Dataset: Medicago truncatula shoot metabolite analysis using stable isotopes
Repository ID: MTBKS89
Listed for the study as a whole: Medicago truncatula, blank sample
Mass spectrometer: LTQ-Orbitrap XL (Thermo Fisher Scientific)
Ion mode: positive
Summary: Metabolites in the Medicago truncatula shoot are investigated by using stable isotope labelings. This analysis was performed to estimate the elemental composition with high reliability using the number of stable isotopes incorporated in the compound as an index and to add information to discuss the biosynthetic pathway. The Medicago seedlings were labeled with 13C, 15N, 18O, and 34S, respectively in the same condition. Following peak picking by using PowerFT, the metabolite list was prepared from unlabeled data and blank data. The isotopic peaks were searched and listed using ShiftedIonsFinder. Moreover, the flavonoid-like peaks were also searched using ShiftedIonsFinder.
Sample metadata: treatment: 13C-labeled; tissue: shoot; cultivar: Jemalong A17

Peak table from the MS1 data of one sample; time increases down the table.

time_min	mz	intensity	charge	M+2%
31.63	934.528	2.0e5	-	-
31.63	471.264	1.7e5	-	-
31.63	963.563	1.7e5	-	-
31.63	933.525	1.7e5	-	-
31.63	964.566	1.7e5	1	76
31.63	115.112	1.6e5	-	-
31.63	962.559	1.4e5	-	-
31.63	498.205	1.3e5	-	-
31.63	932.521	1.2e5	-	-
31.63	499.208	1.2e5	-	-
31.63	961.556	1.2e5	-	-
31.72	420.260	1.2e5	-	-
31.88	519.322	4.4e5	1	-
31.88	490.287	4.0e5	-	-
31.88	491.291	2.5e5	-	-
31.88	487.277	1.8e5	-	-
31.88	494.239	1.8e5	-	-
31.88	550.345	1.5e5	-	-
31.88	514.305	1.3e5	-	-
31.88	549.342	1.2e5	-	-
31.92	516.312	5.2e5	-	-
31.92	489.284	4.2e5	-	-
31.92	488.281	2.8e5	-	-
31.92	515.309	2.8e5	-	-
31.92	495.243	1.9e5	-	-
31.92	472.258	1.3e5	-	-
31.92	493.236	1.3e5	-	-
31.92	473.261	1.2e5	-	-
31.99	536.375	1.9e5	1	-
31.99	535.371	1.5e5	-	-
32.15	505.315	4.8e5	-	-
32.15	506.319	4.5e5	-	-
32.15	477.284	4.4e5	-	-
32.15	478.287	4.0e5	-	-
32.15	504.312	3.6e5	-	-
32.15	476.281	3.4e5	-	-
32.15	507.322	2.8e5	1	-
32.15	503.309	2.7e5	-	-
32.15	479.291	2.3e5	1	-
32.15	475.277	2.2e5	-	-
32.15	502.305	1.6e5	-	-
32.15	483.243	1.3e5	-	-
32.15	482.239	1.3e5	-	-
32.15	474.274	1.2e5	-	-
32.19	244.191	1.6e5	1	-
32.27	491.291	1.8e5	-	-
32.31	517.316	5.2e5	-	-
32.31	516.312	3.6e5	-	-
32.31	488.281	1.9e5	-	-
32.31	515.309	1.9e5	-	-
32.31	494.240	1.5e5	-	-
32.31	473.261	1.2e5	-	-
32.35	271.061	4.3e5	1	22
32.38	436.255	1.7e5	1	-
32.43	512.221	1.8e5	-	-
32.43	513.224	1.7e5	1	-
32.43	511.217	1.4e5	-	-
32.45	962.559	6.1e5	-	-
32.45	992.597	6.0e5	1	66
32.45	991.594	5.5e5	-	-
32.45	493.246	5.0e5	-	-
32.45	514.314	4.6e5	-	-
32.45	486.283	4.4e5	-	-
32.45	961.556	4.3e5	-	-
32.45	990.591	4.0e5	-	-
32.45	969.522	3.4e5	1	64
32.45	989.587	3.0e5	-	-
32.45	960.553	2.9e5	-	-
32.45	967.515	2.7e5	-	-
32.45	966.512	2.2e5	-	-
32.45	988.584	2.0e5	-	-
32.45	485.280	2.0e5	-	-
32.45	513.311	1.8e5	-	-
32.45	959.550	1.8e5	-	-
32.45	965.509	1.6e5	-	-
32.45	990.500	1.2e5	1	75
32.48	968.518	2.8e5	-	-
32.48	987.581	1.3e5	-	-
32.59	273.058	1.2e5	-	-
32.71	517.316	1.2e5	-	-
32.79	362.218	1.8e5	1	-
33.07	594.344	6.0e5	-	-
33.07	621.372	4.7e5	-	-
33.07	601.306	4.6e5	-	-
33.07	600.303	4.0e5	-	-
33.07	602.309	3.9e5	1	-
33.07	593.341	2.9e5	-	-
33.07	579.324	2.4e5	-	-
33.07	599.299	2.4e5	-	-
33.07	620.369	2.0e5	-	-
33.07	578.321	2.0e5	-	-
33.07	580.328	1.9e5	1	-
33.07	592.338	1.3e5	-	-
33.07	577.318	1.2e5	-	-
33.07	420.315	1.2e5	-	-
33.07	598.296	1.2e5	-	-
33.34	490.296	6.2e5	-	-
33.34	517.324	4.9e5	-	-
33.34	489.293	3.8e5	-	-
33.34	493.307	3.8e5	1	-
